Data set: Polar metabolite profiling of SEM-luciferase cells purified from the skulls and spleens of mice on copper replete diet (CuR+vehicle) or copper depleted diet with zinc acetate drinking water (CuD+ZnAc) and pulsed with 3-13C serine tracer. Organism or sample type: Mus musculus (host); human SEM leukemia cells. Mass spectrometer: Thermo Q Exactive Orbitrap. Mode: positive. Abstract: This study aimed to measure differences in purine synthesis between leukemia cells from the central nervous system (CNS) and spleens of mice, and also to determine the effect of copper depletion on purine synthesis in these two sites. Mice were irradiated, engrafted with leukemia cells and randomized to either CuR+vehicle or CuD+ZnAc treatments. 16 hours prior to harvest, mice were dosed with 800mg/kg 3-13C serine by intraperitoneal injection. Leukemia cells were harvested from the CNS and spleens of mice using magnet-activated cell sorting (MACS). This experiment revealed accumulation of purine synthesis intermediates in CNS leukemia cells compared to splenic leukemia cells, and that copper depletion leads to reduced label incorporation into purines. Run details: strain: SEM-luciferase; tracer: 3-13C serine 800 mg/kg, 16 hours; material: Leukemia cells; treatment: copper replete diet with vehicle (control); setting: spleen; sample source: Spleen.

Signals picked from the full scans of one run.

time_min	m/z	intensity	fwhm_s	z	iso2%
0.29	71.939	1.0e6	5	-	-
0.41	74.096	2.9e7	8	-	-
0.50	124.086	6.8e6	5	1	-
0.50	85.076	1.5e6	5	-	-
0.50	98.071	1.5e6	5	-	-
0.50	73.076	1.4e6	5	-	-
0.50	101.070	1.3e6	5	-	-
0.50	112.086	1.1e6	5	-	-
0.60	74.096	2.7e7	19	-	-
0.60	85.076	1.1e6	5	-	-
0.68	71.939	1.0e6	8	-	-
0.74	124.086	4.0e6	7	-	-
0.74	71.939	1.3e6	11	-	-
0.74	112.086	1.1e6	6	-	-
0.74	71.938	1.0e6	26	-	-
0.74	85.076	1.0e6	5	-	-
0.89	112.086	1.4e6	5	-	-
0.93	98.071	2.0e6	5	-	-
0.93	85.076	1.7e6	5	-	-
0.95	74.096	2.1e7	23	-	-
0.95	124.086	5.9e6	11	1	-
1.05	112.086	3.3e6	6	-	-
1.05	73.076	2.5e6	9	-	-
1.07	140.081	1.4e6	6	-	-
1.07	137.082	1.2e6	6	-	-
1.07	122.071	1.1e6	7	-	-
1.24	71.938	9.5e5	32	-	-
1.26	71.939	1.2e6	30	-	-
1.32	74.096	1.8e7	29	-	-
1.38	71.939	1.0e6	11	-	-
1.40	74.096	1.6e7	11	-	-
1.46	85.076	1.3e6	8	-	-
1.52	128.953	3.3e6	92	-	-
1.52	71.939	1.1e6	15	-	-
1.63	124.086	2.0e7	7	1	-
1.65	98.071	1.6e6	9	-	-
1.65	122.071	1.6e6	5	-	-
1.65	140.081	1.5e6	5	-	-
1.65	137.082	1.4e6	3	-	-
1.65	101.070	1.2e6	6	-	-
1.65	154.097	1.0e6	5	-	-
1.67	112.086	3.9e6	3	-	-
1.67	73.076	2.6e6	3	-	-
1.67	790.531	2.5e6	20	-	-
1.67	836.514	2.2e6	12	1	-
1.67	909.518	1.2e6	24	1	18
1.71	904.562	5.8e6	20	1	19
1.71	812.513	3.0e6	20	1	-
1.71	788.514	2.7e6	20	1	-
1.71	627.500	2.4e6	18	1	-
1.73	740.489	1.7e6	30	-	-
1.73	887.535	1.4e6	15	-	-
1.73	791.535	1.3e6	22	-	-
1.73	725.497	1.1e6	29	1	22
1.73	674.253	1.0e6	9	-	-
1.75	84.508	1.1e6	5	-	-
1.77	792.522	1.3e6	34	-	-
1.77	771.576	1.3e6	21	-	-
1.77	764.489	1.3e6	21	-	-
1.77	718.541	1.1e6	26	-	-
1.77	557.161	1.1e6	26	-	-
1.77	792.559	1.0e6	24	1	-
1.79	760.552	4.5e7	26	1	13
1.79	782.537	3.7e7	26	1	-
1.79	786.568	3.6e7	26	1	30
1.79	784.552	3.2e7	26	1	-
1.79	758.537	3.2e7	21	1	-
1.79	810.568	3.0e7	21	1	24
1.79	124.086	2.0e7	6	1	-
1.79	808.553	1.9e7	21	1	-
1.79	806.537	1.4e7	21	1	-
1.79	734.536	1.0e7	25	1	12
1.79	768.558	6.9e6	21	1	-
1.79	834.569	5.9e6	22	1	-
1.79	746.572	5.9e6	28	1	-
1.79	768.521	5.8e6	37	-	-
1.79	732.520	5.5e6	25	1	-
1.79	794.573	4.5e6	19	1	-
1.79	832.552	4.4e6	21	1	-
1.79	442.011	4.2e6	24	-	-
1.79	830.537	3.9e6	21	1	-
1.79	756.521	3.6e6	19	1	-
1.79	836.584	3.6e6	21	1	-
1.79	796.588	3.1e6	19	1	-
1.79	744.520	2.6e6	36	-	-
1.79	766.505	2.5e6	34	1	-
1.79	473.980	2.3e6	26	-	-
1.79	98.071	1.9e6	6	-	-
1.79	780.521	1.9e6	26	1	-
1.79	854.539	1.7e6	19	1	-
1.79	870.967	1.3e6	24	1	-
1.79	858.570	1.3e6	19	1	-
1.79	85.076	1.1e6	8	-	-
1.79	87.399	1.0e6	21	-	-
1.79	856.553	1.0e6	18	1	-
1.79	774.567	1.0e6	18	1	-
1.79	84.285	1.0e6	19	-	-
1.79	804.520	9.6e5	48	1	-
1.79	86.950	9.6e5	21	-	-
1.79	445.241	9.6e5	7	-	-
1.81	720.556	2.7e6	21	1	-
1.81	387.194	2.0e6	11	-	-
1.81	772.588	1.6e6	28	1	-
1.81	184.072	9.3e5	26	-	-
1.82	703.541	1.3e7	18	1	17
1.82	311.173	4.8e6	22	1	-
1.82	744.557	4.0e6	21	1	-
1.82	770.572	2.8e6	21	-	-
1.82	742.504	1.6e6	34	1	-
1.82	750.510	1.5e6	34	-	-
1.82	477.350	1.3e6	25	-	-
1.82	86.951	1.2e6	21	-	-
1.82	772.552	1.1e6	19	1	-
1.84	393.266	1.8e7	24	1	-
1.84	421.294	1.1e7	24	1	3
1.84	449.322	1.0e7	24	1	4
1.84	376.240	9.0e6	24	1	4
1.84	356.226	4.9e6	17	1	-
1.84	468.945	3.3e6	31	1	-
1.84	434.287	3.2e6	25	1	-
1.84	769.525	3.1e6	37	1	14
1.84	752.526	3.1e6	51	1	-
1.84	380.172	1.7e6	10	-	-
1.84	352.143	1.7e6	14	-	-
1.86	73.076	1.2e6	5	-	-
1.88	446.966	2.3e6	24	-	-
1.90	724.494	2.1e6	36	-	-
1.90	813.651	1.6e6	25	1	25
1.90	746.534	1.6e6	28	1	-
1.90	745.524	1.4e6	36	-	-
1.90	748.583	1.1e6	25	-	-
1.90	457.277	9.9e5	112	-	-
1.90	811.636	9.5e5	26	1	-
1.96	524.337	3.4e6	23	1	-
1.98	470.039	1.2e6	25	1	-
2.00	264.071	2.3e6	18	-	-
2.04	124.086	2.3e7	5	1	-
2.04	302.232	2.0e6	24	-	-
2.05	140.081	1.2e6	6	-	-
2.07	358.184	6.2e6	23	1	-
2.07	112.086	3.9e6	8	-	-
2.07	73.076	2.9e6	7	-	-
2.07	459.041	2.5e6	16	1	-
2.07	137.082	1.5e6	6	-	-
2.07	424.143	1.4e6	18	1	-
2.07	151.097	1.3e6	7	-	-
2.07	97.076	1.2e6	5	-	-
2.07	122.071	1.2e6	7	-	-
2.07	101.070	1.2e6	23	-	-
2.07	179.092	1.1e6	10	-	-
2.07	154.097	1.0e6	8	-	-
2.07	136.086	1.0e6	8	-	-
2.09	244.184	1.0e7	20	1	-
2.09	289.239	3.9e6	20	1	-
2.09	648.224	1.9e6	13	1	-
2.09	239.123	1.4e6	30	-	-
2.11	226.177	1.6e7	21	1	-
2.11	496.310	3.0e6	22	-	-
2.11	230.170	1.7e6	15	-	-
2.11	360.164	1.5e6	18	1	-
2.11	432.256	9.6e5	15	-	-
2.13	124.086	1.4e7	5	-	-
2.13	400.320	3.4e6	23	1	-
2.13	149.059	2.9e6	22	1	-
2.13	212.162	2.7e6	18	1	-
2.13	372.292	2.5e6	18	1	-
2.13	343.279	1.5e6	14	1	-
2.13	344.263	1.1e6	14	-	-
2.13	163.075	1.1e6	20	-	-
2.13	309.215	1.0e6	23	-	-
2.15	98.071	2.2e6	10	-	-
2.15	214.178	2.0e6	22	1	-
2.15	266.165	1.5e6	18	-	-
2.15	85.076	1.4e6	7	-	-
2.15	198.184	1.4e6	20	-	-
2.17	198.148	1.3e6	15	-	-
2.17	388.234	1.3e6	15	-	-
2.17	163.132	1.1e6	15	-	-
2.19	251.179	2.6e6	18	1	-
2.19	222.028	1.5e6	14	-	-
2.19	344.211	1.5e6	18	1	-
2.19	237.165	9.1e5	16	-	-
2.21	300.190	1.6e6	20	-	-
2.21	216.193	1.1e6	16	-	-
2.23	238.095	5.6e6	20	1	33
2.23	288.207	1.8e6	20	-	-
2.23	283.165	1.2e6	17	-	-
2.25	239.062	1.8e6	17	-	-
2.27	73.076	4.0e6	8	-	-
2.30	256.169	1.2e6	20	-	-
2.30	431.011	1.2e6	16	-	-
2.30	284.197	1.0e6	17	-	-
2.32	224.080	1.4e6	21	1	37
2.34	239.144	5.3e6	18	1	-
2.34	470.039	1.3e6	8	-	-
2.36	192.159	9.2e6	18	1	-
2.36	124.086	8.1e6	5	-	-
2.38	240.176	1.8e6	21	-	-
2.40	195.122	1.1e7	18	1	-
2.44	114.091	2.6e6	18	-	-
2.46	260.178	4.0e6	22	-	-
2.46	167.081	2.1e6	16	-	-
2.46	416.998	1.9e6	21	1	-
2.53	268.952	3.3e6	31	1	-
2.53	138.091	1.6e6	15	-	-
2.57	151.096	3.4e6	15	1	-
2.59	237.101	3.9e6	20	1	-
2.61	124.086	6.3e6	6	-	-
2.61	112.086	2.6e6	5	-	-
2.61	73.076	2.1e6	5	-	-
2.61	98.071	1.4e6	8	-	-
2.61	85.076	1.1e6	7	-	-
2.69	112.086	2.0e6	5	-	-
2.69	98.071	1.4e6	6	-	-
2.69	101.071	1.3e6	5	-	-
2.69	97.076	1.3e6	6	-	-
2.69	440.918	1.1e6	29	-	-
2.69	140.081	1.0e6	5	-	-
2.71	221.107	1.2e7	23	1	4
2.73	472.886	1.8e6	15	-	-
2.74	246.164	9.7e5	22	-	-
2.78	124.086	5.5e6	8	-	-
2.80	473.980	5.1e6	22	-	-
2.82	123.055	6.1e6	11	1	-
2.82	204.121	1.2e6	29	-	-
2.86	878.849	4.0e6	11	1	33
2.86	868.858	1.1e6	13	1	26
2.86	474.983	1.0e6	20	-	-
2.88	466.878	5.5e6	18	1	19
2.88	873.893	4.6e6	17	1	33
2.88	482.876	2.5e6	21	1	-
2.88	166.097	1.0e6	26	-	-
2.90	450.907	2.8e7	17	1	13
2.94	477.921	1.0e7	33	-	-
2.94	846.876	3.8e6	15	1	-
2.94	479.916	1.7e6	30	1	-
2.94	445.920	1.3e6	40	-	-
2.94	449.942	9.5e5	38	-	-
2.95	202.179	1.1e6	16	-	-
2.97	232.150	1.9e7	16	1	-
2.99	445.952	1.9e8	39	1	12
2.99	410.918	3.1e6	38	1	-
2.99	112.086	2.4e6	10	-	-
2.99	478.923	1.7e6	32	-	-
2.99	836.885	1.6e6	11	1	27
2.99	848.873	9.4e5	13	-	-
3.01	225.066	3.3e6	10	1	-
3.01	73.076	2.4e6	13	-	-
3.01	241.059	1.9e6	10	1	-
3.01	122.071	1.3e6	9	-	-
3.01	137.082	1.1e6	13	-	-
3.01	140.081	1.0e6	11	-	-
3.03	124.086	5.9e6	5	1	-
3.03	98.071	1.4e6	8	-	-
3.09	185.091	5.8e6	20	1	-
3.11	255.037	1.8e6	9	-	-
3.13	647.424	2.2e7	78	1	10
3.17	814.902	1.4e7	51	1	24
3.17	418.938	1.1e7	59	1	7
3.17	257.070	3.6e6	40	-	-
3.17	841.920	1.9e6	32	1	27
3.17	434.909	1.5e6	51	-	-
3.17	445.978	1.0e6	32	-	-
3.17	442.012	1.0e6	25	-	-
3.24	74.096	6.0e6	26	-	-
3.24	73.076	3.3e6	3	-	-
3.24	101.070	1.4e6	9	-	-
3.26	113.070	9.9e5	13	-	-
3.34	124.086	2.6e6	5	-	-
3.39	255.037	5.3e6	5	1	-
3.47	220.115	1.3e7	54	1	-
3.47	218.135	4.6e6	20	1	-
3.47	180.086	4.5e6	25	-	-
3.49	74.096	4.9e6	17	-	-
3.55	124.086	2.7e6	5	-	-
3.55	98.071	1.1e6	5	-	-
3.62	150.112	1.0e6	28	-	-
3.68	74.096	4.4e6	6	-	-
3.68	73.076	1.5e6	7	-	-
3.70	136.061	1.8e6	23	1	-
3.76	120.080	1.9e7	14	1	-
3.76	338.327	8.6e6	83	-	-
3.76	126.100	1.2e6	30	-	-
3.78	129.104	8.0e6	31	-	-
3.78	74.096	3.9e6	7	-	-
3.78	255.037	3.0e6	5	-	-
3.78	114.066	2.5e6	17	1	-
3.80	166.085	2.7e7	32	1	-
3.80	172.106	1.9e6	31	-	-
3.82	175.109	1.7e6	29	-	-
3.83	117.084	5.8e6	17	-	-
3.85	289.045	1.8e7	24	1	2
3.85	176.113	1.8e7	31	-	-
3.95	339.329	2.0e6	75	-	-
3.99	139.118	1.2e6	5	-	-
4.06	139.118	3.7e6	5	-	-
4.06	124.086	3.3e6	5	-	-
4.14	112.050	1.2e6	21	-	-
4.14	414.012	9.1e5	76	-	-
4.16	137.045	1.7e6	7	-	-
4.18	255.037	2.4e6	6	-	-
4.26	92.110	1.6e6	11	-	-
4.28	413.983	1.6e8	68	1	8
4.28	809.946	3.1e7	67	1	24
4.28	130.158	1.2e7	41	-	-
4.28	74.096	3.2e6	13	-	-
4.28	378.949	2.3e6	65	1	10
4.28	89.997	1.0e6	55	-	-
4.35	92.110	1.7e6	6	-	-
4.35	146.980	9.6e5	25	-	-
4.39	144.981	2.0e6	143	-	-
4.45	201.051	1.3e6	10	-	-
4.47	132.101	1.9e7	40	1	-
4.49	204.121	9.5e7	30	1	1
4.49	337.017	1.8e6	22	1	-
4.49	148.060	1.7e6	51	-	-
4.51	124.086	9.5e6	5	-	-
4.54	74.096	3.4e6	9	-	-
4.54	253.098	1.2e6	190	-	-
4.62	139.118	1.8e7	37	-	-
4.62	130.158	1.3e7	19	-	-
4.62	86.096	5.1e6	39	1	-
4.62	74.096	3.5e6	6	-	-
4.62	248.143	2.7e6	24	1	-
4.62	817.902	9.8e5	30	1	-
4.64	118.081	1.9e6	11	1	-
4.64	245.059	1.5e6	28	-	-
4.68	92.110	3.4e6	20	-	-
4.70	263.068	2.7e6	31	1	-
4.72	118.086	3.4e8	24	1	-
4.72	119.083	1.3e6	19	-	-
4.75	118.090	2.3e6	25	1	61
4.77	119.089	2.0e7	24	-	-
4.77	450.907	1.9e6	38	-	-
4.81	176.139	1.6e6	20	1	-
4.83	138.048	2.7e6	7	1	-
4.85	118.089	2.1e6	22	-	-
4.89	124.086	4.8e6	5	-	-
4.89	98.071	1.9e6	6	-	-
4.94	188.070	1.2e7	22	1	-
4.94	150.058	1.1e7	10	-	-
4.94	205.095	9.2e6	22	-	-
4.94	88.075	1.5e6	9	-	-
4.96	138.048	4.8e6	9	-	-
4.98	199.107	1.4e6	22	-	-
5.00	88.075	1.5e6	9	-	-
5.00	216.131	1.3e6	22	-	-
5.02	156.071	1.5e7	23	-	-
5.02	150.058	1.1e7	5	1	5
5.02	133.031	2.1e6	21	-	-
5.02	206.098	1.1e6	21	-	-
5.04	74.096	3.5e6	22	-	-
5.41	130.158	2.4e7	27	1	-
5.41	102.055	4.6e6	32	-	-
5.41	120.065	4.5e6	44	-	-
5.44	74.096	3.3e6	12	-	-
5.44	112.086	1.3e6	7	-	-
5.46	192.049	2.1e6	23	1	-
5.46	178.122	1.8e6	59	-	-
5.48	383.074	9.3e5	7	-	-
5.62	130.086	2.3e6	20	-	-
5.75	233.072	1.2e6	76	-	-
5.83	124.099	3.5e6	25	-	-
5.85	72.080	1.8e6	27	-	-
5.93	102.127	1.1e7	14	1	-
5.93	241.150	9.4e5	27	1	-
6.00	116.070	7.3e7	28	1	1
6.00	122.084	1.5e7	27	-	-
6.00	70.065	1.6e6	28	-	-
6.02	158.153	6.7e6	20	1	-
6.02	165.050	2.3e6	27	1	14
6.04	74.096	3.3e6	36	-	-
6.04	366.986	1.7e6	6	1	-
6.06	139.050	9.3e5	15	-	-
6.06	194.047	9.2e5	13	-	-
6.16	463.062	1.1e6	16	1	-
6.18	537.970	2.6e6	14	-	-
6.20	378.120	6.2e6	15	1	-
6.20	322.063	1.3e6	18	1	-
6.20	384.134	1.1e6	15	1	-
6.23	442.074	1.2e6	18	1	-
6.25	263.068	8.8e7	20	1	-
6.25	170.092	1.4e7	15	1	1
6.25	115.038	3.9e6	21	1	-
6.25	90.091	1.4e6	15	-	-
6.25	227.052	1.3e6	23	-	-
6.29	245.059	2.9e7	18	1	1
6.29	165.054	8.4e6	14	1	-
6.29	145.099	5.2e6	13	-	-
6.29	123.043	3.3e6	14	1	-
6.29	197.044	1.2e6	22	-	-
6.31	182.080	3.4e7	15	1	1
6.31	192.108	2.3e7	15	-	-
6.31	285.048	1.3e7	20	1	2
6.31	136.075	8.6e6	15	1	-
6.31	174.084	4.8e6	15	-	-
6.31	188.100	2.1e6	14	-	-
6.31	119.049	2.0e6	14	1	-
6.31	147.043	1.8e6	15	1	21
6.31	130.067	1.2e6	14	-	-
